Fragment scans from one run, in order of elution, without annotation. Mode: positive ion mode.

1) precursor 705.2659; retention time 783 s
115.8614, 15 / 128.0880, 13 / 158.9660, 18 / 164.9247, 27 / 205.1077, 13 / 209.0399, 10 / 216.9227, 14 / 226.9532, 28 / 229.1180, 10 / 271.1122, 10 / 298.9724, 19 / 302.2257, 10 / 304.9758, 12 / 317.2007, 10 / 385.1945, 11 / 428.2300, 10 / 488.3873, 11 / 517.3278, 17 / 519.3193, 13 / 537.3286, 10 / 565.9644, 10 / 637.2800, 100 / 637.3408, 11 / 638.2784, 30 / 639.2569, 10 / 639.2911, 17 / 640.2751, 16 / 702.5064, 11

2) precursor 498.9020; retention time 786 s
59.9546, 9 / 80.9612, 11 / 90.9792, 35 / 128.9625, 11 / 140.9657, 9 / 158.9666, 97 / 177.1131, 10 / 189.0235, 9 / 206.8903, 8 / 226.7535, 10 / 226.8444, 10 / 226.9531, 100 / 227.9516, 19 / 228.9585, 10 / 229.1094, 9 / 230.0764, 10 / 238.8602, 8 / 243.0969, 10 / 270.1349, 8 / 294.9547, 10 / 298.9556, 10 / 337.1085, 14 / 353.1659, 9 / 358.1028, 9 / 364.9285, 9 / 433.2887, 9 / 437.3115, 9 / 497.2786, 13

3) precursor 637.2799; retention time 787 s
90.9747, 12 / 142.9427, 29 / 158.9651, 77 / 164.9205, 17 / 211.2040, 12 / 226.9530, 100 / 230.9875, 11 / 254.9023, 14 / 255.0610, 11 / 283.2707, 11 / 308.1222, 12 / 321.0430, 12 / 343.1478, 11 / 362.9295, 16 / 393.2183, 11 / 407.4407, 13 / 425.4397, 18 / 430.9214, 14 / 442.4583, 12 / 447.4213, 16 / 517.3303, 35 / 518.3334, 20 / 535.3414, 16 / 536.3480, 12 / 537.3446, 24 / 544.5040, 11 / 567.1240, 11 / 637.2781, 54

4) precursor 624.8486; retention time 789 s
99.0478, 15 / 125.1333, 13 / 158.9960, 16 / 211.8224, 14 / 218.9163, 12 / 226.9529, 100 / 232.9006, 19 / 278.9147, 15 / 307.1945, 13 / 346.1181, 13 / 354.8962, 14 / 397.4192, 13 / 412.4204, 20 / 416.3905, 12 / 420.8907, 25 / 433.3994, 49 / 434.4025, 26 / 438.9959, 16 / 475.3667, 13 / 492.3775, 14 / 495.3439, 12 / 508.4090, 21 / 509.4152, 28 / 513.3570, 29 / 514.3763, 31 / 529.4370, 12 / 538.3427, 14 / 613.8527, 15

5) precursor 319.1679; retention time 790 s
86.0558, 10 / 132.0873, 13 / 151.1010, 11 / 160.0758, 11 / 163.1232, 10 / 172.0805, 10 / 173.0963, 10 / 196.0880, 9 / 210.0990, 11 / 212.1062, 17 / 213.1139, 31 / 214.1185, 12 / 219.1552, 11 / 221.0840, 10 / 221.1136, 9 / 236.1070, 18 / 236.8091, 10 / 237.1159, 19 / 238.1073, 10 / 239.1211, 11 / 263.1288, 11 / 275.1399, 11 / 282.2579, 9 / 294.1663, 10 / 301.1211, 9 / 303.1147, 9 / 317.1760, 13 / 319.1672, 100

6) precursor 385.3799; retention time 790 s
86.0945, 13 / 95.0862, 12 / 123.0453, 14 / 136.0830, 12 / 176.0246, 10 / 177.1076, 13 / 179.1318, 11 / 201.0815, 9 / 201.1210, 11 / 206.1359, 10 / 212.1120, 10 / 213.0191, 11 / 226.0983, 16 / 229.1332, 13 / 239.0842, 10 / 249.2531, 11 / 252.0224, 15 / 261.7680, 16 / 282.2512, 10 / 324.1706, 13 / 324.3260, 100 / 325.1412, 11 / 325.3293, 81 / 326.3301, 20 / 338.8640, 10 / 346.7621, 11 / 370.1758, 13 / 383.2951, 10

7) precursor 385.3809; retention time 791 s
109.1032, 12 / 114.0965, 8 / 135.1223, 10 / 136.0736, 12 / 149.0723, 9 / 158.1074, 14 / 169.1024, 9 / 186.0938, 11 / 190.0986, 13 / 215.1012, 11 / 215.9767, 11 / 220.1449, 15 / 239.8591, 8 / 242.1210, 8 / 257.1220, 10 / 267.2701, 14 / 281.1699, 10 / 323.3118, 9 / 324.3276, 100 / 324.3775, 10 / 325.1910, 11 / 325.3325, 45 / 325.3738, 10 / 326.3408, 12 / 327.1619, 8 / 327.3345, 19 / 343.0811, 9 / 383.1885, 20

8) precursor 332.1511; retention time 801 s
72.0083, 6 / 78.0437, 9 / 87.8965, 9 / 92.0576, 13 / 93.0405, 9 / 105.0337, 34 / 106.0375, 15 / 135.0043, 10 / 135.0829, 7 / 149.0610, 100 / 150.0640, 9 / 170.0678, 8 / 199.0203, 10 / 214.1459, 8 / 215.1331, 8 / 217.8972, 8 / 219.2137, 7 / 234.1153, 6 / 252.8842, 7 / 293.0997, 12 / 313.1948, 9 / 330.1347, 10

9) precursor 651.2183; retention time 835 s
136.0363, 12 / 175.0340, 13 / 280.9696, 8 / 299.9487, 10 / 337.1079, 100 / 337.1434, 9 / 337.9819, 8 / 338.1092, 30 / 339.1231, 11 / 339.3213, 9 / 358.8355, 8 / 370.8789, 13 / 385.9120, 11 / 410.8126, 11 / 453.9219, 11 / 457.8776, 10 / 459.8960, 10 / 471.7712, 9 / 477.2922, 13 / 498.9908, 17 / 514.8740, 8 / 516.0158, 8 / 522.0842, 8 / 548.7831, 10 / 567.8329, 13 / 575.8948, 10 / 587.2703, 10 / 594.7170, 10

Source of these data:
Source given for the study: Porites
MS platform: maXis
Method: maXis QTOF
Title: Coral Interface Metabolomics
